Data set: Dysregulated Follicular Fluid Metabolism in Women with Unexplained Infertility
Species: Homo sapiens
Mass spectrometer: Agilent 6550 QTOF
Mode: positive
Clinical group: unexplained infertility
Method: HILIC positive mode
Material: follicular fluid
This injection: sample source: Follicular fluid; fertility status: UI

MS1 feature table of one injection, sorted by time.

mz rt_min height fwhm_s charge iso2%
191.0536 11.63 4.6e3 46 - -
568.3448 11.63 4.4e3 197 - -
467.0758 11.63 4.2e3 47 - -
267.1080 11.63 4.0e3 66 - -
250.1043 11.63 3.7e3 17 - -
114.0902 11.63 3.5e3 36 - -
346.1767 11.63 3.1e3 39 - -
548.3159 11.63 2.6e3 88 - -
307.0996 11.63 2.2e3 22 - -
250.0781 11.70 8.3e3 265 - -
214.0679 11.70 4.6e3 30 - -
314.1416 11.70 4.4e3 25 - -
625.3644 11.70 4.1e3 159 - -
163.0573 11.70 3.5e3 29 - -
127.0384 11.70 3.4e3 15 - -
230.1072 11.70 3.2e3 32 - -
431.1548 11.70 3.2e3 37 - -
381.0776 11.70 3.0e3 44 - -
467.2944 11.70 3.0e3 145 - -
360.0954 11.70 2.9e3 51 - -
555.3310 11.70 2.7e3 129 - -
281.0299 11.70 2.4e3 51 - -
218.0829 11.75 1.4e4 267 - -
192.0837 11.75 1.3e4 15 - -
333.0783 11.75 9.4e3 33 - -
335.0718 11.75 6.3e3 14 - -
319.0418 11.75 4.4e3 51 - -
220.1522 11.75 3.9e3 210 - -
469.1305 11.75 2.8e3 54 - -
189.0854 11.81 1.3e4 22 - -
308.1317 11.81 1.2e4 22 - -
241.0729 11.81 9.4e3 37 - -
465.1178 11.81 6.9e3 33 - -
394.2437 11.81 5.1e3 325 - -
129.0645 11.81 4.4e3 15 - -
349.0512 11.81 4.2e3 22 - -
271.1270 11.81 3.7e3 19 - -
410.2385 11.81 3.6e3 402 - -
481.0923 11.81 3.4e3 15 - -
342.2192 11.81 2.9e3 135 - -
